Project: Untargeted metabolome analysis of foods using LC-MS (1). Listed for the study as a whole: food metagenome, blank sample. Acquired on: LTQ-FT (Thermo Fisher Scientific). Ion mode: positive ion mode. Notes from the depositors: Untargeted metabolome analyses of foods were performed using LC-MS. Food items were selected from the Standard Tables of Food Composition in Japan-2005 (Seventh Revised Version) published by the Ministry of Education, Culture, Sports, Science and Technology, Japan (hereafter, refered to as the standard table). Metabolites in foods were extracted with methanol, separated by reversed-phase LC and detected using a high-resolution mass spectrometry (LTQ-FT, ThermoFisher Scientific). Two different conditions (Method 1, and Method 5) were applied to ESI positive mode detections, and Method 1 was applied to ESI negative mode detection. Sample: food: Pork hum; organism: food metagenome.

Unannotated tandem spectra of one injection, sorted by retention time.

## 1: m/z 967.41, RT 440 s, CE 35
Product m/z|int
915.302|100

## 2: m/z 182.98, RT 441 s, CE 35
Product m/z|int
141.839|100

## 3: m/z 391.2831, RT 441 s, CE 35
Product m/z|int
149.002|100
149.915|54
166.864|11
168.061|50
261.774|48
278.743|41
279.820|61
328.055|18
361.427|16
377.905|17

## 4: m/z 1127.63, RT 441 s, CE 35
Product m/z|int
317.507|100
761.959|73

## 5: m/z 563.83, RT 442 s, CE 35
Product m/z|int
487.191|29
522.687|100
533.792|11
545.158|46

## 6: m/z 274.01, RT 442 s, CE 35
Product m/z|int
185.157|7
191.064|9
202.137|22
217.242|17
225.902|5
228.176|31
232.906|100
253.020|16
255.799|55
261.894|12

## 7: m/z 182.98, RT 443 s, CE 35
Product m/z|int
141.844|100

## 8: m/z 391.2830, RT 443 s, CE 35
Product m/z|int
149.008|100
150.097|30
166.989|22
261.837|24
278.943|40
279.986|54
346.046|17
364.876|25
378.760|9

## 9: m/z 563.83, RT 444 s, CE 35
Product m/z|int
435.702|30
438.047|17
537.371|100
548.881|34

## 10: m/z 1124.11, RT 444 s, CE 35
Product m/z|int
961.911|39
992.138|70
1088.563|100

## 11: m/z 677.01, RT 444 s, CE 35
Product m/z|int
628.870|92
636.122|58
642.316|100

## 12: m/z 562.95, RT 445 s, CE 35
Product m/z|int
281.535|19
421.020|53
495.643|40
506.989|25
530.666|100

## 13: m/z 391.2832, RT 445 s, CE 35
Product m/z|int
149.051|100
149.975|17
167.038|34
279.310|29
348.803|16
351.078|30
371.337|30
374.082|14
375.247|15
383.081|20

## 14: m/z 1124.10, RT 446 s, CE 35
Product m/z|int
766.107|41
991.940|88
1055.741|94
1098.391|97
1105.502|100

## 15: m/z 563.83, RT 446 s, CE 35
Product m/z|int
489.226|100
518.031|24
519.878|45
536.493|14
545.077|23
545.843|57

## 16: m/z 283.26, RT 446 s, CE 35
Product m/z|int
152.996|7
183.042|7
227.210|7
229.219|10
241.070|18
241.912|14
247.272|53
265.103|100

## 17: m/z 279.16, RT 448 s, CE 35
Product m/z|int
149.063|10
166.932|8
204.797|100
232.836|4
260.936|17

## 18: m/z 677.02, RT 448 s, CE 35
Product m/z|int
399.256|10
606.270|43
617.460|45
635.830|28
641.629|38
657.014|85
659.263|100

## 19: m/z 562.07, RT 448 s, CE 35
Product m/z|int
296.107|31
465.268|100
513.375|71
526.539|82
544.453|28

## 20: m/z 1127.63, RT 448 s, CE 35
Product m/z|int
790.502|100

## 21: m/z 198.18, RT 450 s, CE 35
Product m/z|int
72.102|49
80.959|94
93.023|68
97.021|100
106.890|44
109.016|27
110.877|75
121.128|52
125.149|29
180.039|94

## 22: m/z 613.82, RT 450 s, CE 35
Product m/z|int
358.267|51
468.217|12
498.940|26
539.701|37
561.372|87
570.795|25
571.753|8
581.617|72
595.648|63
598.436|100

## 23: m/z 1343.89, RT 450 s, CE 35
Product m/z|int
679.491|100

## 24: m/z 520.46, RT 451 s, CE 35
Product m/z|int
415.877|80
507.376|100

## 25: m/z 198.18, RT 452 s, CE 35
Product m/z|int
57.955|7
93.092|22
94.889|7
106.975|21
110.915|20
114.118|24
125.126|45
156.908|100
180.082|38
182.942|7

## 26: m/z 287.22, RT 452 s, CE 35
Product m/z|int
143.794|20
198.950|22
215.234|69
216.922|100
266.462|63
269.442|71

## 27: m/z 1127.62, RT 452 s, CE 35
Product m/z|int
1066.910|100

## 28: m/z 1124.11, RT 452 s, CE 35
Product m/z|int
831.629|18
904.696|100
957.553|55
1105.938|70
1114.155|33
1116.517|22

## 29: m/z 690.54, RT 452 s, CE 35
Product m/z|int
235.308|42
341.837|21
515.697|100

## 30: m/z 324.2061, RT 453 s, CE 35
Product m/z|int
268.189|100

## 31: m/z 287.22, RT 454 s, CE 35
Product m/z|int
153.025|32
161.126|54
187.113|27
199.127|79
213.227|14
223.047|14
224.875|73
227.239|27
266.967|56
269.057|100

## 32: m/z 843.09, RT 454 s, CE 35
Product m/z|int
432.413|100
533.213|27
670.669|28

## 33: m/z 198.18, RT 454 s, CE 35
Product m/z|int
69.018|22
80.887|36
96.969|65
106.965|32
110.893|42
113.968|33
120.958|52
156.938|100
163.116|32
180.107|40

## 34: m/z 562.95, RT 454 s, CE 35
Product m/z|int
225.192|100
370.058|47
460.704|31

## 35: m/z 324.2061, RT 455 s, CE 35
Product m/z|int
212.113|5
268.126|100

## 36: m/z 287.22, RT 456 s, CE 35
Product m/z|int
114.872|40
123.138|26
186.850|13
199.112|15
215.103|29
224.988|29
240.938|20
246.008|68
253.076|31
268.940|100

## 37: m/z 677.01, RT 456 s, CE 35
Product m/z|int
434.276|73
608.980|100
630.737|82

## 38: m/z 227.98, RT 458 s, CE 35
Product m/z|int
186.869|100
209.959|4

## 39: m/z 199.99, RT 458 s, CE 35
Product m/z|int
158.857|100

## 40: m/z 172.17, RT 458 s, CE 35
Product m/z|int
56.930|9
126.001|13
140.084|29
149.036|23
153.990|100
162.917|45

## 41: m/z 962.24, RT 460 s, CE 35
Product m/z|int
505.995|100
915.882|63
962.234|81

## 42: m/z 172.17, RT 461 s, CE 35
Product m/z|int
130.885|100
154.005|10

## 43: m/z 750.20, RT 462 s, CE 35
Product m/z|int
433.141|30
678.010|100
720.777|83
732.122|81

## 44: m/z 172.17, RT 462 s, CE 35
Product m/z|int
116.071|20
137.165|5
144.049|21
154.041|100
154.971|13
162.951|21

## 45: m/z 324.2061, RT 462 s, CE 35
Product m/z|int
269.298|100

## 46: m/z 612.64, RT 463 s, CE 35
Product m/z|int
267.138|18
298.001|7
357.036|11
433.317|36
440.418|28
567.856|39
576.375|100

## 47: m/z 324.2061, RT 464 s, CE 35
Product m/z|int
268.116|33
269.223|100

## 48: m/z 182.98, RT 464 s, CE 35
Product m/z|int
122.982|5
127.024|12
138.995|5
151.104|17
159.870|100
165.025|11
165.857|6

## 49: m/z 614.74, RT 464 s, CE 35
Product m/z|int
542.185|13
574.890|9
591.377|100

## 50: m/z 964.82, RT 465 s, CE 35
Product m/z|int
320.540|23
458.570|100
932.688|29
945.995|29
961.676|85

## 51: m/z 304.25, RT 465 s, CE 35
Product m/z|int
218.787|8
245.945|14
258.926|12
262.906|100
263.965|34
280.718|14
283.761|22
286.066|18
286.922|100
290.206|25

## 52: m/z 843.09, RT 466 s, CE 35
Product m/z|int
463.227|60
471.715|27
787.242|80
799.219|45
824.253|100
833.317|26

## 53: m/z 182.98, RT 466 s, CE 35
Product m/z|int
141.854|100

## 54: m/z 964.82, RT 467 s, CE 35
Product m/z|int
519.117|100
778.568|95

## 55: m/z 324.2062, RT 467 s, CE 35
Product m/z|int
268.162|25
269.217|100

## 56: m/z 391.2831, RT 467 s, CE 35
Product m/z|int
149.068|41
150.062|67
167.159|48
168.022|24
175.085|12
260.914|18
279.102|29
280.011|100
306.043|8
380.318|25

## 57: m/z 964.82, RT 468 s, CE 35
Product m/z|int
314.415|53
315.534|100

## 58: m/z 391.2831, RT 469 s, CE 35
Product m/z|int
149.065|47
149.903|19
168.016|15
276.192|6
278.961|11
279.991|100
351.092|30
368.667|14
373.810|10

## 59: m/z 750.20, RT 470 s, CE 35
Product m/z|int
334.207|92
692.034|100
732.784|45

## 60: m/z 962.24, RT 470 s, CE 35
Product m/z|int
331.840|33
348.356|33
894.879|26
900.890|100
915.871|21
952.954|34
